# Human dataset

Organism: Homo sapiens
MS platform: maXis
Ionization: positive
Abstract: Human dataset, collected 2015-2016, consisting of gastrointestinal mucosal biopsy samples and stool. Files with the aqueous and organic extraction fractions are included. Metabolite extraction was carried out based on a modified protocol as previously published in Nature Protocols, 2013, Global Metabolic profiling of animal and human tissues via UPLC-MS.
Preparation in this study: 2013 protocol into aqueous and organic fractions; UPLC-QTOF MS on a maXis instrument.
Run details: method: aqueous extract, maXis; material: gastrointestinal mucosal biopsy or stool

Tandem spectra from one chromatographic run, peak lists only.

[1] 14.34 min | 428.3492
**above 50% of base peak** 428.349
**5-20%** 153.004,320.230
**below 5%** 117.052,130.991,137.111,141.002,163.092,175.104,190.975,199.110,271.851,277.078,295.094,335.077,343.244,398.324,409.022

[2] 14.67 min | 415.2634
**above 50% of base peak** 415.262
**20-50%** 172.098
**5-20%** 116.040,205.060,213.218,221.161,242.947,244.987,249.017,273.244,277.039,289.977,302.100,311.149,349.405,358.100,413.253,413.282

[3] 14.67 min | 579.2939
**above 50% of base peak** 579.292
**5-20%** 170.041,173.001,244.937,264.950,299.163,309.108,311.265,327.227,333.118,356.241,373.192,407.077,433.107,497.896,576.364,576.471,577.329

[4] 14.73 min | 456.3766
**above 50% of base peak** 456.376
**5-20%** 125.073,164.023,172.100,205.186,255.038,268.186,291.063,293.090,323.206,327.203,341.016,344.198,358.809,393.242,440.344,454.267,454.419

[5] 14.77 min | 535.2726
**above 50% of base peak** 535.277
**20-50%** 316.768,318.761,381.762,533.304
**5-20%** 95.076,156.866,265.949,271.082,271.298,308.789,336.775,352.791,354.791,363.763,399.782,408.748,492.512

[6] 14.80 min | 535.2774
**above 50% of base peak** 535.273
**20-50%** 318.765,336.785,365.127,381.766,426.764,533.314
**5-20%** 242.819,250.769,260.737,273.768,317.772,352.783,366.137,384.071,424.760,489.761,492.919

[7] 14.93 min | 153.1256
**above 50% of base peak** 153.126
**5-20%** 95.052,96.074,97.068,98.075,109.070,110.062,111.080,112.090,112.107,124.094,125.095,126.097,139.107

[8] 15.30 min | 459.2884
**above 50% of base peak** 459.292
**20-50%** 116.075,184.964,255.039,293.078
**5-20%** 160.943,164.850,198.969,257.101,278.079,289.087,290.867,313.175,316.098,347.109,390.153,415.089,457.321

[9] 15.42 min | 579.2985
**above 50% of base peak** 579.304
**20-50%** 315.158,409.152,577.322
**5-20%** 121.028,169.031,171.000,195.974,212.222,227.010,255.208,277.118,295.069,329.049,331.136,423.126,536.554,576.321

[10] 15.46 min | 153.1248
**above 50% of base peak** 153.125
**5-20%** 61.963,96.070,109.063,111.082,112.089,125.099
**below 5%** 98.080,135.083,151.109

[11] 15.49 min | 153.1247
**above 50% of base peak** 153.125
**5-20%** 96.074,98.089,104.041,110.067,110.904,111.083,111.107,121.076,125.094,126.096,135.090,137.096,138.100
**below 5%** 136.979

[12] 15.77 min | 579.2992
**above 50% of base peak** 579.302
**20-50%** 233.051,577.334
**5-20%** 127.107,136.034,158.954,170.947,274.948,294.915,327.197,333.088,374.197,387.018,409.149,411.141,441.131,520.219,577.189

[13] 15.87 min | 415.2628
**above 50% of base peak** 415.264
**20-50%** 116.042,172.098
**5-20%** 108.037,118.038,140.057,152.991,173.114,249.053,284.246,288.174,297.253,299.160,325.189,328.197,345.208,370.737,373.210

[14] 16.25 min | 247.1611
**above 50% of base peak** 124.084
**20-50%** 148.083
**5-20%** 107.057,125.087,165.110
**below 5%** 149.085,189.110

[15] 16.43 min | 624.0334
**above 50% of base peak** 622.029
**5-20%** 477.989,540.006
**below 5%** 393.969,413.974,455.986,475.993,558.015,624.032

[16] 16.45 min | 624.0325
**above 50% of base peak** 622.029
**5-20%** 477.988,540.005
**below 5%** 393.971,415.971,455.989,475.992,558.014,624.032

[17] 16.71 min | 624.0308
**above 50% of base peak** 622.029
**5-20%** 540.005
**below 5%** 393.969,455.986,475.991,477.988,558.015,624.030

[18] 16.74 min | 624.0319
**above 50% of base peak** 622.029
**5-20%** 477.989,540.005
**below 5%** 331.951,393.970,413.975,415.971,455.986,475.992,558.015,624.031
